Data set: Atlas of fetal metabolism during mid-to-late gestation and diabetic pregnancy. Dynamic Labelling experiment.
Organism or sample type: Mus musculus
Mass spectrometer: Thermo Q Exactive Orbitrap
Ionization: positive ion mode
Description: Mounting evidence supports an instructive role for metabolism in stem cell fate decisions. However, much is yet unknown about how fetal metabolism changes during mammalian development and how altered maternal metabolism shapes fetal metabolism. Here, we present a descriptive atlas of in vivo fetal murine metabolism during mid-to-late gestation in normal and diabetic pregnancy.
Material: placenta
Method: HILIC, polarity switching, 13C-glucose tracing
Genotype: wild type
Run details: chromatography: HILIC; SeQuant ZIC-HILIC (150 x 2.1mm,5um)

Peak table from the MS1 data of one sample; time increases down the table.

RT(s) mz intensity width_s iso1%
340 169.0350 8.4e4 13 -
340 140.0676 7.8e4 16 -
340 257.1461 6.4e4 13 -
340 218.1376 4.7e4 13 -
340 116.0565 3.7e4 16 -
340 112.1089 2.7e4 30 -
340 80.9481 2.2e4 17 -
340 130.0494 2.0e4 16 -
340 247.1277 2.0e4 20 -
340 114.0661 1.9e4 27 -
340 145.0489 1.5e4 20 -
340 318.8780 1.4e4 13 -
340 318.7178 1.2e4 13 -
340 268.1022 1.0e4 16 -
340 298.0953 9.6e3 20 -
343 175.0570 8.4e4 13 -
343 116.0650 7.9e4 23 -
343 116.8908 7.2e4 16 -
343 134.0808 6.8e4 20 -
343 154.0259 6.4e4 16 -
343 224.1118 6.0e4 23 -
343 98.9189 4.8e4 20 -
343 116.0834 3.9e4 13 -
343 327.1568 3.8e4 20 -
343 213.0148 3.7e4 13 -
343 164.9940 3.3e4 10 -
343 306.0793 3.1e4 16 -
343 209.0679 3.1e4 47 -
343 246.7830 2.5e4 13 -
343 215.1382 2.0e4 33 -
343 170.8537 1.8e4 13 -
343 277.0936 1.8e4 20 -
343 98.9843 1.5e4 16 -
343 230.1320 1.4e4 17 -
343 150.0578 1.4e4 17 -
343 129.0655 1.4e4 47 -
343 184.1324 1.3e4 27 -
343 70.0634 9.5e3 16 -
343 302.7439 6.9e3 17 -
347 285.0120 3.7e4 13 -
347 128.0702 3.5e4 16 -
347 186.8276 3.0e4 13 -
347 173.0203 2.4e4 10 -
347 120.1017 2.0e4 47 -
347 286.1384 1.6e4 16 -
347 324.0511 1.4e4 16 -
347 98.0601 1.4e4 20 -
347 74.0605 1.4e4 43 -
347 323.9818 1.3e4 16 -
347 269.0385 1.3e4 13 -
347 258.1324 8.9e3 33 -
347 81.0173 7.8e3 43 -
350 276.1429 6.0e4 13 -
350 267.1360 4.0e4 13 -
350 127.0499 3.9e4 13 -
350 130.1587 2.7e4 50 -
350 421.1714 2.7e4 53 -
350 111.1169 1.0e4 40 -
357 248.1117 5.7e4 13 -
360 85.0257 8.2e4 29 -
363 85.0275 7.9e4 17 -
372 83.0470 7.0e4 14 -
386 192.1222 6.6e4 13 -
389 138.9191 7.6e4 56 -
389 231.9877 6.6e4 13 -
389 90.0916 5.3e4 426 -
389 144.9817 4.0e4 32 -
389 111.0684 3.3e4 16 -
389 172.1157 3.2e4 32 -
389 198.9221 2.7e4 32 -
389 269.9432 2.3e4 13 -
389 138.0658 1.6e4 26 -
389 82.0523 1.6e4 13 -
389 138.0547 1.5e4 32 -
389 140.9171 1.2e4 29 -
392 328.8614 7.7e4 13 -
392 236.9763 7.1e4 10 -
392 251.9423 6.5e4 13 -
392 354.7784 6.4e4 32 -
392 243.9798 5.1e4 35 -
392 376.7861 4.1e4 29 -
392 112.0870 3.8e4 22 -
392 218.8652 3.3e4 41 -
392 205.0852 2.5e4 32 -
392 436.7238 2.4e4 25 -
392 141.1131 2.3e4 29 -
392 200.8931 1.9e4 32 -
392 338.8047 1.9e4 22 -
392 514.6974 1.8e4 26 -
392 118.0650 1.7e4 25 -
392 115.0947 1.2e4 29 -
392 142.0858 1.2e4 25 -
392 170.0921 1.2e4 13 -
392 146.0808 1.1e4 29 -
396 176.8667 6.1e4 32 -
396 249.0362 5.9e4 19 -
396 300.8103 5.9e4 32 -
396 111.0553 2.9e4 29 -
396 356.7764 2.3e4 26 -
396 144.0651 1.9e4 29 -
396 318.7823 1.7e4 25 -
399 499.8920 8.2e4 13 -
399 272.9762 7.4e4 13 -
399 132.1015 5.9e4 22 -
399 176.8684 4.9e4 25 -
399 561.8916 4.7e4 19 -
399 414.7419 4.6e4 32 -
399 372.7505 4.0e4 26 -
399 212.0838 3.9e4 29 -
399 278.8285 2.9e4 29 -
399 365.2054 2.3e4 32 -
399 174.1120 2.2e4 19 -
399 260.8566 1.9e4 19 -
399 378.7840 1.8e4 22 -
399 109.1012 1.8e4 32 -
399 125.1071 1.5e4 25 -
399 353.2057 1.4e4 25 -
399 516.6958 1.3e4 19 -
399 190.1067 1.3e4 25 -
399 164.8970 1.3e4 13 -
399 498.7240 1.2e4 25 -
399 173.0803 1.2e4 22 -
399 244.9007 1.1e4 22 -
399 438.7219 1.1e4 19 -
399 332.1607 1.1e4 25 -
399 219.1737 1.0e4 22 -
399 284.8365 9.8e3 25 -
399 111.0441 8.5e3 13 -
402 246.9275 8.4e4 13 -
402 88.0760 7.9e4 34 -
402 171.0162 5.1e4 13 -
402 116.0342 3.7e4 10 -
402 223.0804 2.7e4 22 -
402 210.9700 2.6e4 13 -
402 416.7399 2.1e4 25 -
402 454.6958 1.9e4 22 -
402 94.9329 1.8e4 13 -
402 152.0468 1.2e4 25 -
402 117.0658 1.2e4 16 -
402 228.1949 1.2e4 29 -
402 422.1748 1.1e4 19 -
402 106.0863 1.0e4 25 -
402 236.8370 9.7e3 19 -
402 420.7494 9.1e3 22 -
405 542.0660 8.0e4 16 -
405 169.0578 7.6e4 28 -
405 167.0211 7.3e4 19 -
405 244.9692 6.1e4 19 -
405 131.0468 5.5e4 22 -
405 524.0553 4.9e4 16 -
405 73.7897 4.3e4 13 -
405 428.0349 3.3e4 16 -
405 434.0738 3.3e4 12 -
405 686.0947 3.2e4 25 -
405 777.9782 2.5e4 13 -
405 151.0472 2.4e4 12 -
405 213.0934 2.2e4 32 -
405 724.0495 1.9e4 13 -
405 810.1295 1.8e4 19 -
405 260.1708 1.6e4 16 -
405 252.0547 1.5e4 25 -
405 124.0521 1.3e4 12 -
408 219.0967 8.2e4 12 -
408 112.8956 6.9e4 35 -
408 294.0936 6.3e4 9 -
408 114.0549 5.8e4 19 -
408 272.0755 5.5e4 19 -
408 147.0807 3.6e4 19 -
408 252.1432 3.4e4 22 -
408 219.1331 2.5e4 16 -
408 539.9300 2.3e4 12 -
408 112.1161 2.2e4 22 -
408 94.9321 2.2e4 19 -
408 168.0054 1.7e4 12 -
408 245.9322 1.3e4 12 -
408 178.8690 1.3e4 19 -
408 338.1807 1.3e4 16 -
408 113.1091 1.1e4 25 -
408 254.0438 1.0e4 25 -
408 72.0812 9.1e3 26 -
411 219.0258 5.2e4 35 -
411 174.0869 4.9e4 19 -
411 384.0006 4.4e4 12 -
411 401.2125 2.7e4 19 -
411 114.8926 2.1e4 19 -
411 135.1012 1.5e4 25 -
411 146.1647 1.4e4 25 -
411 204.0858 1.1e4 29 -
411 250.8068 7.8e3 25 -
414 247.1390 6.6e4 19 -
414 190.0703 4.7e4 9 -
414 124.9971 3.9e4 15 -
414 185.9382 2.9e4 12 -
414 400.2423 1.5e4 32 -
417 473.1175 6.6e4 34 -
417 231.1442 6.1e4 15 -
417 283.1088 5.1e4 24 -
417 361.0858 4.6e4 21 -
417 98.9835 3.9e4 31 -
417 351.0671 3.8e4 40 -
417 400.0377 3.8e4 24 -
421 124.9985 8.5e4 21 -
421 507.1514 7.8e4 31 -
421 86.0514 6.4e4 25 -
421 85.0480 6.0e4 25 -
421 281.0940 4.3e4 21 -
424 78.9560 8.1e4 56 -
424 941.2841 7.8e4 21 -
424 446.1575 2.7e4 12 -
427 214.9474 7.1e4 21 -
427 940.8804 5.0e4 15 -
427 232.9192 4.2e4 18 -
427 192.0138 3.0e4 15 -
427 71.0726 2.4e4 25 -
430 87.0555 8.2e4 21 -
430 941.0828 6.7e4 21 -
430 136.0475 6.5e4 21 -
430 249.1548 5.0e4 22 -
430 172.0302 4.7e4 18 -
430 130.1589 3.6e4 66 -
430 156.0416 3.3e4 69 -
430 86.0960 3.0e4 40 -
433 252.0766 8.4e4 19 -
433 127.0325 5.0e4 19 -
433 290.0321 3.8e4 15 -
433 348.0883 3.5e4 12 -
433 269.0479 2.3e4 16 -
436 315.1413 7.7e4 10 -
436 74.0241 5.6e4 12 -
436 231.9375 5.4e4 10 -
436 203.0477 5.0e4 10 -
436 164.9877 4.7e4 10 -
436 940.9827 4.4e4 10 -
436 231.0928 3.6e4 19 -
436 224.0609 3.0e4 22 -
439 193.9820 8.5e4 12 -
439 479.1376 7.3e4 19 -
439 86.0967 6.1e4 19 -
439 173.0915 5.2e4 13 -
439 228.0737 4.4e4 12 -
439 83.0607 3.2e4 85 -
439 315.9502 2.9e4 25 -
439 282.2778 2.3e4 118 -
439 98.0602 2.3e4 9 -
442 176.0547 8.0e4 13 -
442 189.1227 7.3e4 19 -
442 200.9111 4.9e4 28 -
442 412.1112 4.6e4 9 -
442 184.0888 3.3e4 22 -
442 184.0457 2.7e4 29 -
442 242.0892 2.6e4 16 -
442 85.0480 2.5e4 13 -
442 261.9820 1.8e4 22 -
442 200.8931 1.7e4 39 -
442 80.9729 8.4e3 16 -
445 86.0602 7.9e4 19 -
445 291.9735 6.8e4 25 -
445 198.0519 6.4e4 25 -
445 238.0441 5.0e4 25 -
445 384.1133 4.4e4 13 -
445 313.0073 3.5e4 9 -
445 146.1172 3.3e4 26 -
445 157.0797 3.1e4 29 -
445 246.1802 3.1e4 13 -
445 249.1071 2.4e4 31 -
445 227.1130 2.3e4 13 -
445 425.0422 2.2e4 16 -
445 184.0956 1.9e4 13 -
448 112.9998 4.5e4 19 -
448 160.9665 4.5e4 49 -
448 198.9221 3.8e4 26 -
448 245.1122 3.0e4 25 -
448 100.0217 2.8e4 16 -
448 133.0603 2.8e4 29 -
448 147.0890 2.6e4 16 -
448 128.0816 2.5e4 16 -
448 141.1130 1.9e4 210 -
448 256.0163 1.3e4 13 -
448 151.1114 7.8e3 26 -
451 243.9798 6.7e4 29 -
451 86.0968 6.1e4 36 -
451 184.0595 5.1e4 19 -
451 335.0623 3.8e4 29 -
451 109.1010 2.7e4 22 -
451 340.0181 1.4e4 23 -
451 425.1065 1.4e4 16 -
451 184.9371 1.3e4 26 -
451 150.0756 1.3e4 16 -
451 71.0727 7.2e3 22 -
455 106.0863 8.0e4 19 -
455 244.0101 5.9e4 29 -
455 395.1595 5.5e4 29 12
455 461.1368 5.4e4 35 17
455 212.1046 3.3e4 35 -
455 212.1028 2.7e4 16 -
455 232.0397 2.4e4 39 -
455 299.9762 2.2e4 29 -
455 372.1400 1.6e4 19 -
455 300.0052 1.6e4 29 -
455 187.1259 1.4e4 327 -
455 768.1180 1.4e4 16 -
455 228.0362 1.3e4 32 -
455 245.9775 1.2e4 19 -
455 186.2211 1.1e4 95 -
455 175.0897 8.8e3 59 -
455 314.1454 6.7e3 13 -
455 158.1647 6.5e3 48 -
455 105.0689 6.4e3 23 -
458 173.0205 8.5e4 16 -
458 205.0813 6.2e4 13 -
458 203.0474 3.6e4 13 -
458 146.9813 3.2e4 22 -
458 184.0917 2.0e4 22 -
458 224.0323 1.7e4 22 -
458 195.0020 1.7e4 26 -
458 417.1409 1.5e4 22 -
458 184.0522 1.3e4 19 -
458 112.8957 1.3e4 29 -
458 284.0026 1.2e4 19 -
458 160.0964 1.2e4 170 -
458 252.0139 1.1e4 13 -
458 72.0813 1.0e4 53 -
458 109.0649 1.0e4 23 -
458 137.0545 1.0e4 19 -
458 155.0699 8.1e3 26 -
458 170.0919 5.7e3 26 -
461 176.0549 7.8e4 13 -
461 158.0444 4.8e4 13 -
461 238.0912 3.9e4 26 -
461 374.0943 3.7e4 26 -
461 106.0500 3.7e4 13 -
461 112.0505 3.7e4 19 -
461 252.0626 3.7e4 13 -
461 164.0911 3.0e4 19 -
461 161.1281 2.9e4 16 -
461 276.0469 2.7e4 26 -
461 140.0104 2.1e4 13 -
461 112.1080 2.0e4 39 -
461 482.1956 1.9e4 23 -
461 146.1647 1.8e4 52 -
461 176.0661 1.3e4 23 -
461 272.1707 1.3e4 29 -
461 131.0813 8.9e3 13 -
461 113.1184 7.5e3 117 -
461 139.0499 6.8e3 26 -
461 136.0753 6.3e3 13 -
465 527.0685 4.8e4 16 -
465 191.0656 4.2e4 10 -
465 115.0866 2.7e4 19 -
465 255.0636 2.7e4 13 -
465 114.0549 2.4e4 23 -
465 361.1815 2.0e4 13 -
465 308.0628 1.9e4 20 -
465 549.0495 1.9e4 16 -
465 431.0707 1.6e4 23 -
465 582.0582 1.3e4 20 -
465 146.9252 1.3e4 38 -
465 133.0969 9.2e3 19 -
465 130.0973 9.1e3 13 -
465 336.0657 7.8e3 19 -
468 205.9991 6.7e4 16 -
468 175.1074 5.8e4 20 -
468 511.0946 4.7e4 26 16
468 198.0841 4.3e4 19 -
468 190.0251 3.5e4 13 -
468 135.0220 2.8e4 16 -
468 264.0387 2.6e4 20 -
468 363.1349 2.1e4 16 -
468 378.0698 2.1e4 20 -
468 245.0603 2.0e4 20 -
468 87.0794 1.8e4 13 -
468 116.1435 1.7e4 20 -
468 260.0520 1.6e4 19 -
468 266.8647 1.4e4 23 -
468 86.0716 1.3e4 13 -
468 113.1091 1.2e4 231 -
468 145.0604 1.2e4 43 -
471 203.1132 7.1e4 16 -
471 195.0421 6.9e4 16 -
471 347.0235 6.2e4 13 -
471 213.0151 4.9e4 13 -
471 362.9973 4.6e4 13 -
471 250.0392 1.3e4 33 -
471 445.1632 1.2e4 33 -
471 227.0651 1.1e4 20 -
471 118.0547 1.1e4 13 -
471 113.0345 7.3e3 16 -
471 110.0965 5.8e3 32 -
471 119.0853 5.7e3 113 -
474 249.9981 7.5e4 13 -
474 278.1236 6.1e4 19 16
474 152.0217 6.0e4 13 -
474 231.9875 5.1e4 13 -
474 234.0242 4.6e4 23 -
474 136.0478 4.4e4 13 -
474 148.0333 4.2e4 16 -
474 100.0507 4.1e4 16 -
474 128.9533 3.6e4 26 -
474 189.0975 3.5e4 16 -
474 156.0165 3.3e4 13 -
